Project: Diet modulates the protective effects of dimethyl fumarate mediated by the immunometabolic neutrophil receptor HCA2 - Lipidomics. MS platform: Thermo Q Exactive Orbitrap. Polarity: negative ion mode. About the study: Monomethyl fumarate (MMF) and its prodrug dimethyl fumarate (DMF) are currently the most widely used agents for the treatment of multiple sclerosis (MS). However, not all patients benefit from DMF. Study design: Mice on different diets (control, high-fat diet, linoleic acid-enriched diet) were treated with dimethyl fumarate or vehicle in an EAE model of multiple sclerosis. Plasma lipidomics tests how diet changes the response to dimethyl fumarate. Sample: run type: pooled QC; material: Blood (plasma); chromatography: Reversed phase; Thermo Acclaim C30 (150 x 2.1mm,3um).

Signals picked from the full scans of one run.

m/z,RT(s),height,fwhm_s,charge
722.465,270,4.8e4,10,1
776.518,271,5.4e4,10,1
501.316,274,4.5e5,11,1
648.472,274,1.4e5,9,1
694.478,274,6.2e4,7,1
569.304,274,3.2e4,13,1
591.466,277,1.1e5,11,1
423.329,277,7.5e4,9,1
1332.732,278,4.5e4,8,1
477.306,280,4.6e5,8,1
545.294,280,3.8e4,10,1
463.291,281,1.6e5,8,1
1165.689,281,3.6e4,8,1
391.136,281,3.3e4,10,-
588.900,282,1.9e5,13,1
655.425,282,1.5e5,8,1
293.177,282,1.2e5,14,-
449.365,282,1.1e5,16,1
656.888,282,1.0e5,11,1
602.916,282,7.6e4,13,1
323.221,282,7.2e4,7,1
378.155,282,6.9e4,13,-
547.959,282,6.6e4,48,1
355.160,282,6.3e4,5,-
340.212,282,6.3e4,8,-
471.348,282,6.2e4,14,1
534.928,282,6.1e4,19,-
413.365,282,5.2e4,7,1
533.457,282,4.6e4,5,-
751.923,282,4.3e4,11,-
737.421,282,4.1e4,5,-
646.859,282,3.9e4,14,-
564.937,282,3.9e4,23,-
255.234,282,3.4e4,7,-
459.197,282,3.4e4,7,-
805.409,282,3.3e4,5,-
967.575,282,3.1e4,10,1
514.895,282,3.1e4,11,-
520.912,284,1.6e5,13,1
452.924,284,5.8e4,31,-
1249.695,284,5.2e4,10,1
615.947,284,4.9e4,23,1
670.904,284,4.8e4,11,-
1027.665,284,4.7e4,10,1
578.871,284,4.3e4,11,-
683.935,284,4.2e4,20,-
510.883,284,3.9e4,13,-
632.926,284,3.7e4,26,-
871.577,284,3.6e4,7,1
515.331,287,4.5e4,12,1
528.350,287,3.6e4,9,1
708.490,288,2.6e5,8,1
281.249,288,1.0e5,8,1
349.237,288,6.8e4,9,1
366.227,288,6.1e4,9,1
868.347,288,4.0e4,12,-
411.208,288,3.8e4,9,-
947.594,288,3.6e4,7,1
776.479,288,3.1e4,6,-
536.374,290,5.2e5,10,1
663.474,290,1.8e5,10,1
603.453,290,1.5e5,10,1
622.411,290,1.4e5,12,1
562.389,290,1.0e5,12,1
664.383,290,9.3e4,12,1
729.181,290,8.9e4,7,1
732.371,290,7.0e4,10,1
427.180,290,5.0e4,8,-
417.151,290,4.9e4,8,1
800.360,290,4.4e4,12,1
631.144,290,4.3e4,8,1
929.582,290,4.2e4,7,1
936.335,290,3.9e4,12,1
311.296,290,3.5e4,13,-
407.122,290,3.1e4,8,-
666.438,291,3.7e5,11,1
606.416,291,1.8e5,11,1
701.529,291,5.5e4,9,1
734.425,291,4.6e4,10,1
802.413,291,3.4e4,9,-
1233.699,293,3.4e4,7,1
958.572,294,7.7e4,7,-
689.489,295,1.0e5,10,-
629.468,295,6.8e4,8,1
752.516,295,4.8e4,5,-
778.532,295,4.1e4,4,-
1314.717,298,3.3e5,10,1
941.217,300,2.8e5,12,-
887.245,300,1.7e5,11,-
917.257,300,1.2e5,12,-
659.238,300,1.1e5,11,-
799.225,300,1.0e5,10,-
863.201,300,1.0e5,11,-
686.257,300,8.7e4,11,-
1157.561,301,5.7e5,6,1
931.617,301,5.5e5,6,1
577.318,301,5.3e5,10,1
523.263,301,5.3e5,10,1
805.242,301,5.2e5,11,1
1225.547,301,4.5e5,6,1
873.230,301,4.1e5,11,1
1293.535,301,3.0e5,8,-
832.289,301,2.7e5,8,1
315.041,301,2.2e5,11,-
900.276,301,1.8e5,8,-
645.306,301,1.6e5,7,-
968.265,301,1.5e5,10,-
781.281,301,1.4e5,11,-
987.622,301,1.3e5,10,-
618.270,301,1.2e5,11,-
663.250,301,1.2e5,10,-
591.251,301,1.1e5,12,-
985.243,301,1.1e5,11,-
1011.557,301,1.1e5,6,-
731.238,301,1.1e5,12,-
751.270,301,1.1e5,12,-
849.268,301,1.0e5,12,-
713.294,301,1.0e5,11,-
795.213,301,9.1e4,12,-
341.999,301,8.3e4,14,-
311.169,301,6.8e4,29,-
447.346,301,6.6e4,12,-
491.320,303,3.3e5,10,1
595.262,303,2.7e5,10,-
1009.206,303,2.4e5,11,1
593.479,303,1.8e5,15,-
819.257,303,1.5e5,10,-
754.244,303,9.8e4,12,-
425.364,303,6.7e4,18,-
815.198,304,2.3e5,9,-
611.235,304,2.2e5,10,-
679.222,304,1.9e5,7,-
727.226,304,1.8e5,11,-
1077.192,304,1.6e5,12,-
1023.220,304,9.6e4,12,-
955.233,304,8.9e4,12,-
1091.207,304,8.2e4,14,-
883.188,304,7.9e4,10,-
942.221,304,7.7e4,12,-
300.005,304,6.6e4,18,-
778.530,308,2.8e5,7,1
752.515,308,2.5e5,7,1
459.328,308,9.9e4,22,-
820.502,308,4.9e4,5,-
615.461,309,3.9e4,7,-
540.331,309,3.4e4,10,-
452.923,310,5.2e4,19,-
862.607,310,4.0e4,7,-
913.586,312,5.5e5,10,1
714.845,312,3.2e4,31,-
677.489,313,4.9e4,7,-
617.467,313,4.2e4,10,-
394.891,313,3.5e4,30,-
550.352,313,3.3e4,7,-
961.607,315,5.5e5,8,1
951.578,315,4.6e5,8,1
978.597,315,2.6e5,8,1
509.330,315,7.9e4,8,-
449.364,315,3.4e4,10,-
722.506,316,1.1e5,12,1
576.344,316,8.1e4,9,1
683.933,316,5.0e4,13,-
537.901,316,3.3e4,13,-
937.584,316,3.2e4,7,1
508.357,317,2.6e5,10,1
573.453,317,9.6e4,45,-
578.870,317,5.0e4,13,-
792.862,317,4.6e4,14,-
535.308,317,4.5e4,7,-
1311.673,317,4.1e4,6,-
632.925,317,3.9e4,13,-
609.475,317,3.3e4,10,-
467.321,319,4.6e5,9,1
547.308,319,9.3e4,9,1
724.874,319,6.4e4,34,-
534.373,319,4.8e4,13,-
683.284,319,4.3e4,6,1
566.363,319,4.0e4,10,1
615.296,319,3.8e4,8,-
751.272,319,3.3e4,6,1
564.937,319,3.2e4,17,-
676.502,321,1.2e5,9,1
564.299,321,6.5e4,9,-
608.431,321,4.0e4,10,1
472.347,321,3.9e4,6,-
610.411,321,3.7e4,13,-
492.347,322,1.4e5,10,1
522.394,324,9.1e4,14,1
582.416,324,8.5e4,11,1
598.855,324,3.5e4,17,-
509.332,325,1.0e5,8,1
422.308,325,4.9e4,9,1
480.311,329,4.2e4,12,-
494.363,330,1.6e5,9,1
698.480,330,3.1e4,9,1
660.508,332,4.6e4,9,1
706.514,333,3.9e4,9,1
803.200,333,3.2e4,7,1
427.323,334,3.9e4,9,-
590.447,336,1.5e5,26,1
734.505,336,6.7e4,15,-
1277.724,336,6.1e4,8,1
923.507,340,1.4e5,14,-
673.394,341,3.5e5,8,1
809.369,341,1.6e5,7,-
827.479,341,1.3e5,16,-
325.184,344,1.6e5,19,-
1008.469,345,5.3e5,10,1
1076.457,345,3.2e5,10,1
821.497,345,2.9e5,10,1
1144.445,345,2.5e5,10,-
794.479,345,2.1e5,10,-
895.466,345,1.1e5,13,-
501.395,345,9.4e4,14,-
588.430,345,9.0e4,8,-
503.412,345,6.6e4,24,-
575.469,345,5.8e4,16,-
634.446,347,3.5e5,12,1
759.491,347,2.2e5,12,1
803.532,347,1.8e5,9,-
293.176,347,1.6e5,13,-
862.467,347,1.1e5,10,-
848.535,347,1.0e5,10,-
497.140,347,4.5e4,19,-
588.899,349,2.5e5,86,-
361.163,349,2.0e5,13,-
650.441,349,1.8e5,16,1
656.886,349,1.6e5,35,-
344.998,349,1.2e5,14,-
1110.695,349,1.2e5,7,-
283.265,349,1.1e5,7,-
452.923,349,9.3e4,7,-
311.169,349,8.9e4,10,-
378.154,349,8.7e4,14,-
572.435,349,7.6e4,14,-
1342.750,352,4.9e5,8,-
717.521,352,2.9e5,10,-
1344.755,352,1.6e5,8,-
590.420,352,1.2e5,12,1
1410.737,352,6.8e4,8,-
591.450,354,3.6e4,7,-
780.548,355,6.6e4,9,1
865.505,355,5.5e4,10,1
760.402,355,3.5e4,9,1
624.426,357,3.2e5,12,1
564.405,357,2.8e5,12,1
692.415,357,4.7e4,12,1
593.407,357,3.9e4,9,-
971.628,357,3.7e4,8,1
660.464,357,3.1e4,11,1
720.484,359,8.2e4,14,1
619.423,359,4.5e4,9,1
770.500,360,6.5e4,12,1
1368.767,362,9.8e4,12,1
602.448,365,2.3e5,9,1
490.358,365,5.4e4,9,1
806.564,365,3.1e4,9,1
536.389,366,1.2e5,13,1
604.377,366,3.1e4,15,1
560.437,368,4.1e5,9,1
590.447,368,1.8e5,9,1
640.369,368,4.4e4,10,1
866.557,368,3.4e4,18,1
572.437,368,3.1e4,10,-
842.558,369,8.5e4,15,1
602.914,369,7.5e4,70,-
780.548,371,2.2e5,9,1
686.478,371,7.3e4,11,1
693.521,371,6.3e4,11,1
841.503,371,5.0e4,13,1
848.536,371,3.7e4,9,1
633.499,371,3.6e4,11,1
746.500,372,2.7e5,14,1
352.854,374,3.2e4,8,-
579.391,376,1.7e5,10,1
705.520,377,1.4e5,9,1
753.458,377,8.8e4,10,1
645.499,377,8.6e4,10,1
1339.707,377,5.2e4,7,-
601.374,377,4.4e4,9,1
672.451,377,3.8e4,9,1
762.509,379,7.7e4,10,1
646.858,379,4.0e4,58,-
724.874,380,7.9e4,75,1
750.537,381,3.6e5,10,1
779.474,381,9.5e4,14,1
818.523,381,5.5e4,7,1
586.452,381,5.0e4,16,1
704.533,383,3.8e5,10,1
1534.850,383,1.4e5,10,1
607.423,383,1.2e5,8,1
740.510,383,6.5e4,10,1
767.529,383,4.2e4,11,1
1602.834,383,3.5e4,6,1
619.423,384,5.2e4,10,1
911.463,384,4.4e4,11,2
877.218,384,3.8e4,8,1
1356.765,386,2.1e5,10,1
1119.716,386,1.6e5,10,1
817.505,386,1.1e5,13,-
1424.755,386,4.4e4,9,1
1133.697,386,3.2e4,7,-
555.463,387,1.6e5,12,1
735.531,387,1.2e5,10,1
903.466,387,5.6e4,10,2
675.510,387,5.4e4,10,1
637.433,387,3.8e4,9,-
818.558,387,3.6e4,23,-
483.797,387,3.2e4,9,-
352.854,387,3.1e4,9,-
616.463,388,2.2e5,14,1
829.489,388,2.1e5,7,1
782.499,388,5.0e4,12,1
1134.700,388,4.2e4,12,-
1323.711,388,4.0e4,7,1
846.588,388,3.8e4,12,-
854.500,390,1.8e5,9,-
1388.793,390,1.2e5,8,1
738.509,390,7.6e4,9,1
796.515,390,5.2e4,14,1
944.470,390,3.3e4,11,-
642.440,391,1.5e5,8,1
925.524,391,7.1e4,15,1
778.415,391,6.5e4,8,1
710.427,391,6.4e4,9,1
846.402,391,5.8e4,12,1
632.924,391,5.6e4,21,-
914.391,391,5.6e4,8,-
876.482,391,5.3e4,8,-
659.430,391,5.0e4,9,-
577.450,391,4.9e4,9,-
714.845,391,4.6e4,19,-
605.889,391,3.9e4,50,-
982.378,391,3.8e4,9,-
844.571,391,3.6e4,13,1
1050.364,391,3.6e4,8,-
897.476,391,3.1e4,9,1
394.891,393,3.8e4,11,-
336.859,393,3.5e4,8,-
598.854,393,3.2e4,16,-
857.519,396,7.0e4,15,1
688.538,398,9.8e4,8,1
872.547,398,9.1e4,15,1
805.489,398,8.4e4,12,1
734.544,398,7.8e4,7,1
792.862,398,4.9e4,46,-
806.877,398,3.9e4,27,-
724.515,398,3.4e4,7,1
867.520,398,3.1e4,12,1
793.505,399,8.8e4,12,1
638.442,399,8.4e4,12,1
701.525,399,6.6e4,11,1
578.420,399,4.9e4,13,1
905.521,399,4.7e4,10,1
474.363,399,4.7e4,10,1
761.547,400,2.0e5,11,1
1470.813,400,6.9e4,10,1
829.534,400,4.4e4,11,1
520.378,402,3.9e4,9,-
883.536,403,7.2e4,13,1
686.466,403,4.5e4,10,-
610.446,403,3.4e4,20,1
1305.755,405,1.5e5,10,1
1259.748,405,4.7e4,12,1
1373.741,405,4.4e4,9,1
550.425,405,3.5e4,14,1
1444.800,405,3.5e4,9,1
1441.729,405,3.2e4,7,1
922.563,406,1.1e5,12,1
529.427,406,5.6e4,18,1
901.546,406,5.1e4,13,1
852.481,408,5.4e4,10,1
687.470,408,3.3e4,15,-
830.499,409,2.6e5,10,1
920.470,409,4.6e4,10,-
598.854,409,3.2e4,13,-
611.409,411,5.9e4,9,-
730.510,411,5.7e4,11,1
621.438,412,3.4e5,10,1
772.514,412,1.0e5,20,1
769.503,412,8.7e4,11,1
617.465,412,6.1e4,9,-
790.566,412,5.0e4,10,-
816.540,413,1.3e5,18,-
534.926,413,6.5e4,89,-
981.454,413,5.8e4,18,-
1117.431,413,5.8e4,8,-
522.393,413,5.1e4,10,-
937.512,413,4.9e4,8,-
868.514,413,4.1e4,6,-
815.629,413,4.0e4,10,-
510.882,413,3.8e4,72,-
801.539,413,3.5e4,6,-
780.547,413,3.4e4,6,-
923.497,415,4.4e5,11,1
991.485,415,4.0e5,11,1
1059.472,415,3.1e5,11,1
1127.459,415,2.4e5,10,1
1195.445,415,1.7e5,11,1
1263.432,415,1.2e5,10,1
